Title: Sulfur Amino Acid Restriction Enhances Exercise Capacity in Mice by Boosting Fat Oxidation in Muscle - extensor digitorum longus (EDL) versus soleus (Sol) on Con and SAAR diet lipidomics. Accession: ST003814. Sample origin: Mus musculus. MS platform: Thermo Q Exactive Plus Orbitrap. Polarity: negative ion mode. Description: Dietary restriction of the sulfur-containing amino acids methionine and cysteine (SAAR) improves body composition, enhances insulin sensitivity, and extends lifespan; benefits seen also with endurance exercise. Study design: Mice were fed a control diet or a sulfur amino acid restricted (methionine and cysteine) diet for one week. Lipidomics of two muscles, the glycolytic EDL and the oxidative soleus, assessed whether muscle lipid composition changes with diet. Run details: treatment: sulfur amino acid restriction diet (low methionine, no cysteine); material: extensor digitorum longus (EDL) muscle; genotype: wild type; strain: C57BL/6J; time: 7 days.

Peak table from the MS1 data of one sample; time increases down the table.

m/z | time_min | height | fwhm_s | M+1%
751.694 | 14.84 | 2.0e5 | 46 | 59
563.432 | 14.84 | 1.5e5 | 4 | -
637.469 | 14.84 | 1.1e5 | 8 | -
803.711 | 14.84 | 1.0e5 | 8 | -
891.642 | 14.84 | 9.9e4 | 11 | -
804.612 | 14.86 | 8.9e5 | 15 | 53
695.632 | 14.86 | 4.2e5 | 26 | 47
799.691 | 14.86 | 2.9e5 | 11 | 66
788.662 | 14.86 | 2.6e5 | 24 | 40
689.647 | 14.86 | 2.4e5 | 26 | 56
758.949 | 14.86 | 1.8e5 | 8 | -
760.285 | 14.86 | 1.8e5 | 8 | -
627.304 | 14.86 | 1.7e5 | 7 | -
705.675 | 14.86 | 1.5e5 | 24 | -
819.745 | 14.86 | 1.3e5 | 21 | -
505.406 | 14.86 | 1.3e5 | 49 | -
523.509 | 14.86 | 1.3e5 | 14 | -
569.515 | 14.86 | 1.3e5 | 17 | -
744.270 | 14.86 | 9.9e4 | 8 | -
676.513 | 14.89 | 3.9e5 | 11 | 44
551.341 | 14.89 | 3.3e5 | 14 | 40
525.416 | 14.89 | 3.3e5 | 10 | 41
975.716 | 14.89 | 2.7e5 | 12 | 51
966.420 | 14.89 | 2.4e5 | 10 | 67
998.764 | 14.89 | 2.2e5 | 7 | -
747.686 | 14.89 | 1.7e5 | 24 | -
661.615 | 14.89 | 1.4e5 | 22 | -
931.539 | 14.89 | 1.4e5 | 14 | -
835.739 | 14.89 | 1.3e5 | 43 | -
777.628 | 14.89 | 1.2e5 | 31 | -
981.768 | 14.89 | 1.1e5 | 10 | -
423.222 | 14.89 | 1.1e5 | 10 | -
890.466 | 14.91 | 6.1e5 | 10 | 58
503.265 | 14.91 | 5.0e5 | 7 | 24
845.462 | 14.91 | 3.3e5 | 10 | 74
723.507 | 14.91 | 2.7e5 | 11 | -
798.546 | 14.91 | 2.6e5 | 11 | 55
608.527 | 14.91 | 2.0e5 | 12 | -
757.648 | 14.91 | 1.8e5 | 25 | -
962.418 | 14.91 | 1.7e5 | 8 | -
